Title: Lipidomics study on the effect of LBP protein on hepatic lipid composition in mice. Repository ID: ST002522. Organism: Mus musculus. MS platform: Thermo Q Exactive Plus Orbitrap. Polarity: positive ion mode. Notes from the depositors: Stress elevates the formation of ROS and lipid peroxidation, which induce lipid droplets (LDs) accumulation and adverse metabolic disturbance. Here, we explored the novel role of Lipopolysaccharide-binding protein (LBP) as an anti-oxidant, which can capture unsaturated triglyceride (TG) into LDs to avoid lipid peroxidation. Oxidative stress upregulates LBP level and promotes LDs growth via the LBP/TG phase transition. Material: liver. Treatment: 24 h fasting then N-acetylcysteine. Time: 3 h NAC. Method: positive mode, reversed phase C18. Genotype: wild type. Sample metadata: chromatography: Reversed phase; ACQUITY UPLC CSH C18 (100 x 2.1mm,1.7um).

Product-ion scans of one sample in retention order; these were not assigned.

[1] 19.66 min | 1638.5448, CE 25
81.070: 999
83.086: 141
91.054: 122
93.070: 284
95.086: 886
96.089: 158
97.101: 191
98.281: 102
105.070: 79
107.085: 260
109.101: 679
119.085: 162
121.101: 464
122.104: 127
123.117: 425
133.101: 117
135.117: 341
137.132: 226
147.116: 231
149.132: 377
150.135: 83
159.116: 193
161.132: 181
163.147: 297
165.866: 85
167.978: 84
175.148: 102
177.163: 151
189.164: 115
191.178: 115
201.436: 81
223.667: 90
301.231: 332
849.046: 90
911.888: 97
921.685: 81

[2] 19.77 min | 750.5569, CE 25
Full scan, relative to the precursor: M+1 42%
88.112: 999

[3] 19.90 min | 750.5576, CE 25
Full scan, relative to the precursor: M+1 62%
88.112: 999

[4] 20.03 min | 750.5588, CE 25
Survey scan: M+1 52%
88.112: 999

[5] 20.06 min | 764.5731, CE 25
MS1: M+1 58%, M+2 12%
102.128: 999
623.503: 209

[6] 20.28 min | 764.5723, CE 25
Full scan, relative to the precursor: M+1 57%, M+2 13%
102.128: 999
623.503: 204

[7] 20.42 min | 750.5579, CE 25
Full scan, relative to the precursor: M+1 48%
88.112: 999
301.210: 34

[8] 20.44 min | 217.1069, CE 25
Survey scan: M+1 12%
80.948: 134
83.049: 53
89.060: 61
90.977: 53
101.060: 68
111.044: 333
127.075: 25
129.054: 113
155.070: 676
161.132: 26
173.081: 749
199.096: 93
217.106: 999

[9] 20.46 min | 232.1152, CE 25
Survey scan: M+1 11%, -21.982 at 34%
232.062: 53
232.115: 999
232.170: 17

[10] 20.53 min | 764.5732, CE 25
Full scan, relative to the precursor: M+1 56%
102.128: 999
623.502: 249

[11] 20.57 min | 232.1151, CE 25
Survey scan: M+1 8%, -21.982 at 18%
232.060: 32
232.115: 999
232.170: 11

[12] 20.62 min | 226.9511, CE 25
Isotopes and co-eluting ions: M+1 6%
90.977: 999
158.964: 138
